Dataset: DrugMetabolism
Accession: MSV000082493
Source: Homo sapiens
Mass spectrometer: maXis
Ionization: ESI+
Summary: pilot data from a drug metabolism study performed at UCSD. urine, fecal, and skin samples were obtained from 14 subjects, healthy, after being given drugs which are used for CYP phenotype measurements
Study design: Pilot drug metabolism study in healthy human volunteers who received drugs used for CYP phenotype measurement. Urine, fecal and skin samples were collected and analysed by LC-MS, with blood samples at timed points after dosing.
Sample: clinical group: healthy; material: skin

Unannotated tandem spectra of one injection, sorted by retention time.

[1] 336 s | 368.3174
ProductMz: 95.081 159.111 171.978 196.131 199.008 200.161 200.974 245.225 280.264 325.305 326.307 327.307 366.140 368.315
int: 65 32 37 34 30 39 32 57 68 31 288 53 588 1000

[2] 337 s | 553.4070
ProductMz: 550.630 551.317 551.392 551.631 553.410
int: 1000 44 57 387 505

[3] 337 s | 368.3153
ProductMz: 159.961 245.227 252.189 263.241 269.107 322.155 326.301 327.313 351.293 358.058 365.144 366.090 366.142 368.316
int: 60 77 60 144 72 72 253 70 63 65 121 123 698 1000

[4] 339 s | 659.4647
ProductMz: 117.088 175.131 186.121 215.143 233.176 244.167 247.832 273.184 496.330 505.334 563.438 656.499 657.489 659.472
int: 586 464 439 1000 279 303 268 350 286 314 232 411 896 346

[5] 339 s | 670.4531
ProductMz: 185.115 215.142 227.179 325.203 448.297 667.389 667.455 667.509 667.581 667.784 668.131 668.383 668.458 670.456
int: 22 35 26 37 27 39 212 56 38 72 46 34 86 1000

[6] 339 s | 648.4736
ProductMz: 99.075 108.083 117.087 137.104 157.121 166.126 175.132 195.150 204.153 233.174 337.104 338.110 645.417 645.460
int: 71 112 208 66 69 124 209 99 82 155 1000 123 58 97

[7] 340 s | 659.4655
ProductMz: 81.026 117.086 157.099 175.131 186.123 215.145 233.171 244.168 273.188 371.240 389.252 401.218 447.294 657.487
int: 326 717 470 408 1000 834 326 639 579 274 492 245 465 742

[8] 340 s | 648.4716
ProductMz: 108.082 115.074 117.088 137.103 166.125 175.130 204.152 233.174 262.194 291.215 337.104 338.109 645.442
int: 107 43 105 127 64 149 59 115 42 53 1000 99 40

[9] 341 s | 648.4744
ProductMz: 108.081 115.071 117.087 137.100 159.137 166.126 175.130 204.152 233.176 291.207 337.104 338.110 425.319 645.457
int: 137 62 178 52 40 89 198 63 145 43 1000 170 49 79

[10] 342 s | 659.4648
ProductMz: 99.069 115.072 117.088 156.094 185.113 186.123 214.135 215.141 231.161 233.172 302.205 331.208 505.338 657.480
int: 196 298 188 185 506 979 217 390 205 265 271 289 360 1000

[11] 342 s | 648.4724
ProductMz: 108.082 115.071 117.088 137.103 157.118 166.126 175.132 233.175 262.201 291.213 337.105 338.107 645.456 646.481
int: 226 54 142 114 51 58 174 124 40 86 1000 98 57 52

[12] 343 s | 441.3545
ProductMz: 158.106 159.112 173.129 261.038 329.260 423.324 423.355 424.363 425.339 427.365 438.460 439.330 439.370 441.357
int: 50 45 42 50 42 67 68 67 49 72 47 60 47 1000

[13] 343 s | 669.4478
ProductMz: 145.119 175.130 227.125 365.139 666.418 666.453 666.492 666.537 667.385 667.454 667.499 667.524 667.788 669.455
int: 132 125 82 83 194 163 176 87 83 690 310 284 594 1000

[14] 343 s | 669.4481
ProductMz: 215.140 311.286 325.194 337.100 389.233 413.224 415.236 505.341 666.498 666.738 666.958 667.467 667.788 669.445
int: 91 104 85 163 115 87 96 108 200 157 115 520 1000 792

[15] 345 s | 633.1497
ProductMz: 87.040 95.045 108.081 117.087 195.146 233.168 275.156 293.208 338.104 347.227 629.448 630.432 631.466 633.146
int: 61 49 77 120 82 70 44 46 48 49 133 68 187 1000

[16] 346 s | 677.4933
ProductMz: 108.079 117.087 137.102 175.131 185.115 204.155 233.174 309.233 337.105 338.110 365.136 366.140 675.439 675.483
int: 59 170 98 352 99 94 161 62 837 110 1000 455 171 94

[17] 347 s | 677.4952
ProductMz: 108.080 117.087 137.104 166.127 175.130 204.152 233.172 262.195 337.105 338.107 365.137 366.143 675.457 677.497
int: 226 273 374 250 400 212 389 264 383 143 1000 179 167 121

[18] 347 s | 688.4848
ProductMz: 99.077 117.086 157.102 175.125 186.122 215.143 233.172 244.165 389.249 447.294 685.476 686.444 686.489 686.958
int: 277 366 524 417 1000 408 295 536 274 414 702 369 360 253

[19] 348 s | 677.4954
ProductMz: 87.039 108.082 115.070 117.087 137.105 166.127 175.132 204.152 233.174 291.216 337.104 365.135 366.139 675.463
int: 157 423 180 550 363 238 333 359 453 172 344 1000 229 162

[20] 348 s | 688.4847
ProductMz: 99.074 115.074 117.088 175.130 186.120 215.144 233.176 244.163 273.186 302.204 563.378 685.476 686.449 686.952
int: 139 150 408 226 657 588 162 198 321 157 139 338 1000 514

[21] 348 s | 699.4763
ProductMz: 99.076 186.126 214.142 273.184 337.107 338.109 626.380 688.477 696.453 696.952 697.007 697.498 697.598 699.477
int: 28 17 17 18 59 31 21 18 18 21 23 37 32 1000

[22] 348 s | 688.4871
ProductMz: 81.025 117.087 157.102 175.130 186.122 214.138 215.144 244.166 273.185 302.208 447.289 685.485 686.449 686.954
int: 260 443 343 391 758 271 783 565 377 247 281 418 1000 741

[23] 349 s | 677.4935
ProductMz: 99.075 108.082 115.070 117.087 137.104 175.131 195.146 204.154 233.174 262.195 291.215 337.105 365.136 366.137
int: 85 168 158 215 109 256 72 168 226 72 133 488 1000 205

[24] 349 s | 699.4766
ProductMz: 186.125 215.145 331.206 543.466 638.335 670.639 696.450 696.536 697.010 697.463 697.521 697.603 697.629 699.472
int: 33 22 20 19 23 18 28 24 45 66 23 18 18 1000

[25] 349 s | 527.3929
ProductMz: 97.061 178.166 341.309 347.270 493.817 511.405 523.406 524.360 524.386 524.861 524.908 525.366 525.416 527.392
int: 40 42 79 57 41 98 38 103 78 49 53 96 158 1000

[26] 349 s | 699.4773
ProductMz: 117.083 214.138 337.109 371.109 625.209 645.078 696.421 696.519 696.619 697.360 697.473 697.510 697.958 699.476
int: 22 20 46 20 20 22 33 32 23 22 36 33 59 1000

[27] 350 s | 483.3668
ProductMz: 99.076 109.099 173.080 193.159 195.129 237.106 295.144 441.247 452.341 465.406 480.367 481.366 481.471 483.366
int: 45 54 67 43 51 46 57 56 59 52 72 413 56 1000

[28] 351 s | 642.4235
ProductMz: 101.053 108.082 115.073 117.088 137.104 157.122 175.132 337.104 338.120 391.309 639.391 639.930 640.460 642.426
int: 89 207 84 219 170 115 121 156 90 87 151 81 78 1000

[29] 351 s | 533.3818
ProductMz: 111.074 178.122 179.175 191.109 219.187 232.982 251.125 282.263 297.111 299.301 314.270 353.193 531.385 533.388
int: 89 87 81 79 68 70 70 89 87 182 70 73 624 1000

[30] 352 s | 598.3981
ProductMz: 137.126 158.081 273.230 357.908 381.098 439.356 558.005 579.529 587.411 595.297 595.451 596.381 596.451 598.397
int: 51 55 69 57 69 72 61 54 97 64 75 78 72 1000

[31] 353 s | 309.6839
ProductMz: 125.090 135.081 139.981 141.985 171.976 200.090 203.022 217.153 232.186 237.106 243.173 273.218 276.867 278.930
int: 652 696 891 652 935 544 544 1000 761 544 587 804 565 630

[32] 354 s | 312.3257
ProductMz: 148.966 149.057 154.992 169.124 174.105 194.121 201.123 222.083 229.146 247.221 256.258 270.143 273.182 312.326
int: 29 134 37 49 33 33 37 24 28 28 24 32 35 1000

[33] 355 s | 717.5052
ProductMz: 117.087 157.101 175.133 186.122 215.146 233.174 244.162 273.190 331.212 447.288 505.328 563.376 621.417 715.526
int: 671 443 422 1000 451 313 642 576 281 446 379 446 403 533

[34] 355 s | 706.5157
ProductMz: 108.080 117.088 137.102 157.123 175.131 204.151 233.175 262.197 291.215 337.103 338.106 365.138 366.140 702.952
int: 293 533 335 323 857 257 616 382 313 664 174 1000 253 202

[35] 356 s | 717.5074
ProductMz: 117.089 157.100 175.132 185.114 186.125 215.146 233.175 244.165 273.187 302.206 389.252 447.293 679.463 715.533
int: 582 493 488 548 1000 891 649 410 722 553 449 662 452 439

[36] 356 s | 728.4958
ProductMz: 157.122 337.098 339.116 505.343 563.380 724.467 724.530 724.977 725.471 725.521 726.514 726.539 726.579 728.497
int: 14 30 16 18 16 30 16 29 55 34 33 35 22 1000

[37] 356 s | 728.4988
ProductMz: 117.088 157.118 186.123 233.176 302.204 337.102 447.290 724.542 724.954 725.459 725.522 726.022 726.494 728.496
int: 24 20 30 22 19 35 22 25 27 43 22 31 24 1000

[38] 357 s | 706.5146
ProductMz: 101.093 108.081 115.072 117.087 137.104 157.120 166.125 175.131 204.151 233.174 291.215 365.136 702.959 703.448
int: 231 508 592 722 332 453 416 1000 545 623 298 775 296 252

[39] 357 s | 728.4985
ProductMz: 186.126 215.142 259.858 273.201 337.104 724.488 724.965 725.020 725.464 725.503 725.556 726.011 726.506 728.498
int: 16 15 16 18 30 18 16 25 47 39 36 27 53 1000

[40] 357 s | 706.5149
ProductMz: 101.093 108.083 115.071 117.087 137.103 166.127 175.130 204.156 233.173 291.216 365.142 702.959 703.460 703.523
int: 292 465 565 659 336 312 669 609 1000 265 697 276 331 388

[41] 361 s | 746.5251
ProductMz: 99.077 157.119 175.131 186.123 215.144 233.175 244.166 273.187 563.379 735.485 737.503 743.472 743.565 744.842
int: 294 306 647 702 485 476 493 719 379 302 379 489 672 1000

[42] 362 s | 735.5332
ProductMz: 99.079 108.080 117.086 137.105 175.130 204.150 233.174 267.177 291.715 337.104 438.285 525.343 731.974 733.537
int: 184 318 543 288 454 205 1000 178 160 166 184 151 154 647

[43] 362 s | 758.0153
ProductMz: 157.119 217.119 337.105 365.137 375.225 445.230 447.290 457.321 624.840 651.924 755.442 755.573 756.045 758.023
int: 53 42 47 43 46 41 50 60 49 58 41 172 58 1000

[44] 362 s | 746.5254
ProductMz: 99.077 117.085 157.099 175.127 186.123 215.145 233.178 244.163 302.207 302.707 447.290 621.412 679.461 744.843
int: 502 462 256 355 1000 548 305 708 320 322 348 373 333 771

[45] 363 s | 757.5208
ProductMz: 117.084 215.145 337.105 365.145 369.269 389.272 457.306 591.416 621.403 754.630 755.026 755.538 755.591 757.518
int: 21 20 43 31 21 27 21 24 33 32 28 72 100 1000

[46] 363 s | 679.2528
ProductMz: 233.174 337.104 337.141 338.108 365.136 366.136 447.296 677.472
int: 32 473 44 96 1000 285 32 59

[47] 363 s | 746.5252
ProductMz: 101.091 115.071 117.086 175.132 186.125 215.144 233.176 244.165 273.185 302.208 447.293 563.379 621.424 744.841
int: 412 350 415 547 475 1000 348 950 419 711 413 434 359 609

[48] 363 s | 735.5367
ProductMz: 99.076 101.092 108.081 115.071 117.088 137.103 157.120 166.127 175.130 204.151 233.174 291.217 425.307 733.553
int: 226 263 507 224 385 240 205 456 1000 449 774 237 240 286

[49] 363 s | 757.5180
ProductMz: 186.122 215.140 244.165 291.210 302.208 337.103 365.126 389.246 621.422 753.594 754.550 755.041 755.559 757.518
int: 26 22 14 14 15 37 14 19 23 20 17 27 64 1000

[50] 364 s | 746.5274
ProductMz: 101.091 117.087 175.131 186.122 215.142 233.173 244.165 273.186 302.210 331.231 447.294 505.342 621.420 679.456
int: 370 417 539 1000 524 428 968 419 462 253 332 270 277 312

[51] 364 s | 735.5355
ProductMz: 87.039 99.078 108.082 115.071 117.087 137.103 157.118 166.125 175.133 233.173 262.199 291.216 425.306 467.308
int: 250 404 928 415 688 389 305 543 964 1000 467 495 225 244

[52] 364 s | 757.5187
ProductMz: 101.093 115.069 233.177 337.112 438.307 447.290 563.386 753.520 753.990 754.046 754.400 755.031 755.552 757.520
int: 14 15 26 34 15 14 15 15 20 18 15 34 74 1000

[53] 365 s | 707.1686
ProductMz: 117.088 194.771 215.165 327.272 355.061 365.134 366.134 366.175 371.099 407.222 429.386 705.395 705.472 707.163
int: 58 55 57 60 73 1000 139 57 63 68 66 217 92 279

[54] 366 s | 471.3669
ProductMz: 245.037 289.087 313.133 349.244 363.170 397.184 415.189 429.382 459.974 460.324 469.389 471.367
int: 31 31 31 31 56 31 39 40 33 33 1000 482

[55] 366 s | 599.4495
ProductMz: 108.077 193.123 300.274 304.243 309.285 338.109 411.357 413.375 516.392 517.389 567.218 597.279 597.472 599.447
int: 47 83 47 55 70 52 78 73 125 71 52 75 193 1000

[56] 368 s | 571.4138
ProductMz: 81.024 115.107 117.089 173.151 177.110 214.157 231.194 272.202 280.270 317.169 405.970 487.325 493.403 569.438
int: 176 207 108 401 105 190 207 207 116 99 116 102 145 1000

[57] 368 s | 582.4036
ProductMz: 195.030 260.222 311.230 324.299 357.067 413.049 505.312 539.319 561.511 562.510 579.434 580.402 580.478 582.400
int: 37 35 38 35 32 38 50 35 60 45 42 57 84 1000

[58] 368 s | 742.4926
ProductMz: 175.127 177.165 186.117 244.162 272.171 281.054 371.238 429.362 487.323 505.338 739.576 740.023 740.564 742.497
int: 177 142 133 139 155 142 139 201 133 155 697 149 257 1000

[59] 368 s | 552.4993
ProductMz: 171.133 471.369 472.365 550.629
int: 33 259 93 1000

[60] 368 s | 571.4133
ProductMz: 81.026 115.109 117.088 173.149 175.136 185.130 214.151 243.180 283.182 317.179 337.104 493.412 569.292 569.440
int: 123 451 164 418 109 177 407 109 112 129 105 344 114 1000

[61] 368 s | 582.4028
ProductMz: 99.037 173.146 191.161 214.159 221.106 223.039 260.238 279.244 365.324 558.024 561.509 579.415 579.488 582.405
int: 30 50 48 31 30 31 64 32 34 68 55 44 39 1000

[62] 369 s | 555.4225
ProductMz: 169.124 203.094 216.037 261.146 285.235 337.110 369.344 472.364 551.673 552.634 553.240 553.432 553.644 555.424
int: 36 36 38 42 35 47 39 70 36 264 38 51 118 1000

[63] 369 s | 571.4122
ProductMz: 81.026 115.108 117.088 133.083 173.152 185.132 214.156 243.176 283.171 337.097 453.994 493.412 569.441 571.405
int: 216 196 98 170 305 160 224 106 194 178 92 617 1000 192

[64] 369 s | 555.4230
ProductMz: 178.908 197.088 239.108 273.238 324.256 356.980 472.373 477.368 513.237 551.633 552.638 553.451 553.619 555.422
int: 118 108 121 125 101 94 424 111 108 158 869 360 168 1000

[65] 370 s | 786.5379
ProductMz: 365.134 366.153 415.209 757.249 783.180 783.540 783.585 783.652 783.865 784.061 784.187 784.561 784.621 786.540
int: 362 87 43 44 66 153 200 49 57 77 82 90 73 1000

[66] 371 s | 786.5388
ProductMz: 365.137 366.139 445.238 703.994 750.593 783.042 783.523 783.594 783.866 784.057 784.201 784.539 784.601 786.538
int: 180 52 26 25 35 36 57 127 69 37 86 72 41 1000

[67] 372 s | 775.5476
ProductMz: 99.077 115.069 117.086 157.121 175.129 185.115 186.123 215.143 244.166 273.186 302.205 331.229 505.340 563.373
int: 354 389 551 320 359 285 649 1000 943 498 411 288 296 268

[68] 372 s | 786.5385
ProductMz: 87.042 175.130 186.127 273.190 365.136 588.532 783.176 783.541 783.591 783.876 784.056 784.552 784.597 786.539
int: 17 24 18 26 71 21 15 26 34 19 41 39 58 1000

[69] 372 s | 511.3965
ProductMz: 149.052 157.086 215.172 233.056 233.078 239.150 286.272 311.154 313.081 365.136 416.781 426.801 495.375 511.398
int: 67 48 47 48 45 45 45 45 56 76 69 48 47 1000

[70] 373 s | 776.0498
ProductMz: 99.076 117.088 175.132 186.123 215.142 244.165 273.188 331.229 389.261 447.290 505.329 563.376 621.415 737.506
int: 586 676 867 843 586 573 703 509 628 1000 454 480 565 522

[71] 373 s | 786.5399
ProductMz: 365.138 390.255 604.527 621.417 782.612 783.554 783.617 783.875 784.060 784.167 784.212 784.556 784.596 786.537
int: 86 25 17 20 17 20 23 16 48 18 25 19 17 1000

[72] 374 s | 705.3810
ProductMz: 95.042 160.105 287.164 349.170 365.137 366.139 367.135 397.378 619.855 625.492 702.495 702.524 703.483 705.381
int: 39 39 69 54 1000 148 39 58 46 41 44 47 127 935

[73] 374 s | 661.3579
ProductMz: 137.101 173.113 175.131 233.173 267.160 283.171 299.300 349.255 496.269 551.433 581.458 658.492 659.480 661.353
int: 107 67 277 98 73 75 57 55 55 72 61 104 67 1000

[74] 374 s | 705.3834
ProductMz: 286.919 319.700 352.900 365.135 365.174 366.140 367.141 585.438 615.454 625.491 703.410 703.468 703.514 705.386
int: 61 54 59 1000 140 167 54 56 73 61 54 76 133 983

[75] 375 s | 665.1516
ProductMz: 87.039 101.092 108.081 115.069 117.087 137.104 175.130 233.174 541.402 661.359 662.356 663.354 663.466 663.508
int: 162 178 365 211 1000 156 794 400 162 356 592 362 408 447

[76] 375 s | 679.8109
ProductMz: 247.827 337.103 338.109 365.136 366.138 367.149 380.251 438.283 467.305 467.800 525.339 603.448 676.473 677.442
int: 75 448 159 1000 206 36 42 35 58 46 44 143 40 51

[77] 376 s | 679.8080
ProductMz: 186.126 273.183 337.103 338.106 351.217 365.135 366.139 380.253 389.258 409.267 467.309 496.821 603.445 677.491
int: 47 38 521 149 54 1000 234 41 44 40 59 43 164 48

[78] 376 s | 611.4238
ProductMz: 243.176 255.111 261.109 267.158 271.239 296.158 328.263 359.089 423.363 425.383 494.359 609.418 609.506 611.422
int: 58 43 89 62 40 80 40 53 57 65 40 50 111 1000

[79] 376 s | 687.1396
ProductMz: 117.087 221.019 261.138 337.104 438.290 493.350 603.443 604.453 605.443 605.484 621.408 684.509 685.445 687.136
int: 116 53 64 57 61 59 394 225 123 72 53 57 148 1000

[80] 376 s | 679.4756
ProductMz: 117.086 267.181 302.210 337.104 338.111 365.136 366.140 409.269 467.313 496.330 496.834 554.370 603.434 677.452
int: 48 62 87 512 68 1000 251 72 54 67 73 54 180 53

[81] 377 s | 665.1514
ProductMz: 87.041 108.082 117.087 137.102 157.119 166.126 175.131 233.172 291.220 367.266 551.324 662.368 663.467 663.515
int: 127 404 1000 295 273 199 493 364 212 120 164 186 216 328

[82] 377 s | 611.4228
ProductMz: 205.985 267.158 314.682 327.242 332.095 440.175 458.171 608.492 608.953 609.286 609.460 609.495 609.541 611.424
int: 37 31 43 33 68 45 37 45 43 34 60 38 52 1000

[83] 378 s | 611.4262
ProductMz: 121.099 167.059 243.183 267.171 283.201 330.239 332.092 337.105 400.994 545.890 553.747 592.576 609.472 611.424
int: 48 40 58 43 42 38 55 48 42 39 43 49 68 1000

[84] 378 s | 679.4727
ProductMz: 117.087 186.122 306.205 337.106 338.109 365.136 366.141 380.244 380.747 438.288 447.290 525.348 554.375 603.446
int: 95 79 61 501 94 1000 352 56 62 129 65 59 70 66

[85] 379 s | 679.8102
ProductMz: 101.091 244.167 247.831 273.183 325.213 337.104 338.111 365.135 366.140 380.247 409.265 438.300 467.305 603.450
int: 46 50 56 75 68 380 97 1000 185 46 83 84 44 125

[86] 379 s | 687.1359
ProductMz: 117.087 157.104 175.132 248.159 350.239 365.143 443.268 445.282 603.446 679.450 683.531 685.438 685.516 687.135
int: 44 51 80 43 45 56 48 44 80 39 67 406 68 1000

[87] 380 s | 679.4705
ProductMz: 244.167 247.827 248.165 267.176 337.104 338.109 365.137 366.141 380.246 438.293 467.303 554.362 563.386 603.436
int: 98 92 49 56 467 130 1000 308 51 91 50 53 54 57

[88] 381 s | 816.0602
ProductMz: 117.086 186.122 233.173 273.190 337.107 389.266 652.594 735.523 812.576 813.566 813.626 814.084 814.549 816.061
int: 29 41 24 25 23 38 24 41 59 46 82 55 262 1000

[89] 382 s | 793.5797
ProductMz: 99.075 101.091 108.082 115.071 117.087 137.104 157.118 159.134 175.130 195.145 204.150 233.174 291.218 320.243
int: 291 257 461 250 678 338 263 216 465 211 323 1000 450 242

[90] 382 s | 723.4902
ProductMz: 383.140 439.202 495.267 496.267 551.327 552.335 607.391 608.395 663.455 664.456 665.460 685.436 686.441
int: 37 86 245 76 431 126 451 191 1000 396 107 451 129

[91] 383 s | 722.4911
ProductMz: 383.143 439.205 495.267 496.269 551.330 552.329 607.392 608.396 609.399 663.452 664.458 665.464 685.436 686.440
int: 83 89 255 99 345 103 435 226 50 1000 553 101 222 58
